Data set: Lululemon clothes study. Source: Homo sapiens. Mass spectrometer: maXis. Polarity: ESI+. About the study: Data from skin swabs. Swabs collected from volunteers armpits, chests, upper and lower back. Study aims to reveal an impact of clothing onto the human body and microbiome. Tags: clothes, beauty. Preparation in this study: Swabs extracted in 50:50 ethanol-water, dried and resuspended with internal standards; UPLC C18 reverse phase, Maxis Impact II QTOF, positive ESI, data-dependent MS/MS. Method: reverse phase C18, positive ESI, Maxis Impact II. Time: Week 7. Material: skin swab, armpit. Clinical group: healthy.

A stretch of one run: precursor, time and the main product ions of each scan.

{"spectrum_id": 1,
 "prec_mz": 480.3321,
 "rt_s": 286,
 "ions": [[85.027,9.4],[99.078,8.8],[120.095,10.0],[126.127,9.7],[144.103,12.7],[169.061,9.1],[171.125,10.3],[181.160,11.8],[232.110,10.0],[242.181,10.9],[263.138,11.8],[277.182,16.0],[278.082,10.3],[290.141,9.4],[315.139,12.1],[326.169,10.6],[330.108,8.8],[351.185,9.4],[360.755,12.7],[375.719,10.6],[392.769,9.1],[415.328,9.7],[437.154,8.8],[448.228,9.7],[470.226,14.2],[477.303,11.2],[478.311,25.1],[480.334,100.0]]}

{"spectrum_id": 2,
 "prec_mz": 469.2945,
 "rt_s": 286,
 "ions": [[84.044,18.4],[85.030,22.8],[99.084,19.0],[149.129,21.5],[159.065,18.4],[175.140,22.2],[185.138,20.9],[198.132,22.8],[201.164,33.5],[213.139,24.7],[261.219,22.2],[304.668,19.6],[310.248,19.6],[328.193,19.0],[354.171,19.6],[369.185,21.5],[390.145,21.5],[406.219,20.9],[408.273,19.6],[414.304,100.0],[415.309,20.3],[420.057,19.0],[432.308,24.7],[459.266,24.0],[460.278,20.3],[467.228,27.2],[467.277,24.7],[467.346,19.6]]}

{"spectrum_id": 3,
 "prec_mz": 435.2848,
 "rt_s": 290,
 "ions": [[97.100,6.5],[104.104,6.3],[107.087,7.0],[131.084,6.5],[135.116,8.1],[139.049,15.9],[144.091,6.5],[157.084,6.3],[159.120,7.2],[163.033,6.8],[181.063,6.8],[194.079,6.3],[199.170,6.8],[209.194,6.8],[233.200,6.5],[241.196,6.3],[253.120,7.0],[254.885,6.3],[268.170,6.8],[307.186,6.8],[323.125,9.2],[391.298,6.1],[395.734,6.8],[417.274,11.8],[423.730,7.4],[426.271,6.1],[433.259,14.4],[435.287,100.0]]}

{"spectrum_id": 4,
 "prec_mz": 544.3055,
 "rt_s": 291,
 "ions": [[103.042,9.5],[130.048,12.7],[145.061,8.6],[162.111,100.0],[163.116,14.1],[166.098,8.9],[192.120,8.9],[203.150,8.6],[205.190,10.9],[221.061,8.9],[237.232,11.2],[246.132,9.5],[254.180,8.9],[257.112,10.9],[296.101,10.9],[342.209,9.2],[380.062,8.4],[384.217,8.4],[430.240,9.2],[478.061,9.8],[485.230,23.9],[486.230,10.9],[502.046,8.6],[507.343,8.9],[517.857,9.2],[519.999,10.1],[536.282,8.9],[544.303,47.8]]}

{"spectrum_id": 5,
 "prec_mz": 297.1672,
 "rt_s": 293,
 "ions": [[85.038,10.8],[109.065,10.3],[109.100,15.8],[133.064,13.8],[133.107,20.2],[159.118,6.9],[161.092,13.3],[164.085,18.2],[185.138,10.8],[235.169,9.9],[241.032,8.9],[244.866,13.8],[250.220,12.3],[254.237,12.8],[261.158,10.8],[264.267,13.8],[277.216,12.8],[279.162,14.8],[281.219,8.4],[281.984,19.7],[294.708,5.9],[295.317,9.4],[297.170,100.0]]}

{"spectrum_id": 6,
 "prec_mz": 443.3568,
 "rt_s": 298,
 "ions": [[85.028,36.4],[86.029,25.5],[95.085,13.0],[97.102,14.2],[107.087,14.6],[119.084,18.4],[121.105,13.8],[144.106,35.5],[149.092,15.1],[162.025,25.1],[163.119,14.2],[163.150,14.2],[165.127,15.5],[202.107,14.6],[253.124,14.6],[279.232,23.8],[297.183,22.6],[298.188,25.1],[305.248,14.2],[342.329,17.1],[365.280,23.4],[386.146,17.1],[392.346,16.3],[423.234,13.4],[426.235,17.1],[427.228,19.2],[441.326,29.7],[443.354,100.0]]}

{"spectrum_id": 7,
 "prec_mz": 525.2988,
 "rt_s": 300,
 "ions": [[107.087,18.5],[143.104,15.6],[145.073,18.5],[161.991,18.5],[162.025,16.8],[184.075,17.9],[187.146,17.9],[199.123,16.8],[240.118,15.0],[247.174,15.6],[261.226,15.6],[263.086,16.2],[269.109,23.1],[275.154,20.2],[275.276,20.8],[303.238,16.2],[339.256,16.2],[355.651,20.8],[365.830,17.3],[412.288,15.6],[460.551,16.2],[479.539,15.6],[499.898,23.7],[506.264,23.1],[507.251,30.6],[507.289,25.4],[523.287,22.5],[525.297,100.0]]}

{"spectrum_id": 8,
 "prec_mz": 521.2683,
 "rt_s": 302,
 "ions": [[117.068,18.3],[121.066,10.8],[130.067,8.9],[142.071,9.7],[153.114,10.5],[157.113,9.7],[166.078,11.6],[169.096,9.1],[187.113,15.9],[189.037,13.7],[205.120,14.0],[213.130,8.9],[216.075,10.5],[229.161,8.9],[233.096,40.1],[248.252,9.9],[294.278,8.9],[304.115,8.9],[306.163,9.9],[307.120,8.9],[391.282,8.9],[407.130,9.1],[409.178,68.6],[410.185,17.5],[418.245,31.7],[418.658,9.4],[518.319,11.6],[521.267,100.0]]}

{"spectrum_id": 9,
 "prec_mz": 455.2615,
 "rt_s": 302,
 "ions": [[95.083,34.3],[99.084,26.9],[119.087,28.7],[125.098,33.3],[142.939,25.9],[147.117,23.1],[149.145,26.9],[171.112,31.5],[176.100,32.4],[179.051,24.1],[202.957,24.1],[207.152,25.0],[239.123,32.4],[257.116,25.0],[281.175,25.0],[289.079,24.1],[289.155,27.8],[294.032,33.3],[295.147,25.0],[313.885,41.7],[364.889,28.7],[397.257,25.9],[417.079,24.1],[423.771,35.2],[453.182,25.0],[453.241,33.3],[453.301,25.0],[455.258,100.0]]}

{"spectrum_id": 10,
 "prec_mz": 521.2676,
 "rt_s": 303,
 "ions": [[162.028,14.9],[187.110,26.9],[189.039,16.4],[193.120,14.4],[217.064,20.4],[224.101,14.9],[233.094,25.4],[260.200,19.9],[263.190,15.9],[271.112,25.9],[273.060,18.4],[280.135,15.9],[281.172,21.9],[288.120,16.9],[335.153,16.4],[353.200,14.4],[409.138,23.9],[409.179,36.8],[410.188,27.4],[413.180,15.4],[419.244,14.9],[469.165,14.9],[483.245,16.4],[498.497,16.4],[507.999,15.9],[518.285,15.4],[519.307,26.9],[521.267,100.0]]}

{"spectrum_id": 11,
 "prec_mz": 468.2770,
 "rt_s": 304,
 "ions": [[86.089,14.8],[91.052,11.4],[99.087,12.2],[100.084,11.0],[119.085,14.8],[121.066,13.7],[131.091,11.0],[133.107,15.2],[137.026,12.9],[137.131,12.2],[167.050,11.0],[171.114,11.8],[197.127,15.6],[210.008,12.5],[213.134,11.4],[213.166,11.4],[217.153,11.0],[281.152,11.4],[319.201,11.0],[329.249,19.4],[339.158,11.0],[343.222,11.8],[381.248,12.2],[405.268,15.2],[465.342,12.9],[466.257,12.5],[466.344,27.0],[468.281,100.0]]}

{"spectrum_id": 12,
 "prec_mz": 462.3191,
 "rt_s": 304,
 "ions": [[91.057,9.1],[111.121,9.3],[120.089,7.6],[133.066,6.6],[149.093,7.2],[159.124,9.7],[159.158,7.4],[162.099,6.6],[165.130,6.6],[171.110,7.8],[187.113,8.2],[203.150,6.4],[215.206,9.3],[223.023,7.0],[230.007,6.4],[279.238,10.3],[298.199,6.6],[319.225,14.2],[346.221,6.6],[359.259,16.3],[376.190,6.8],[378.178,6.6],[403.247,51.6],[404.247,10.1],[405.268,8.2],[414.270,6.8],[455.939,9.7],[462.321,100.0]]}
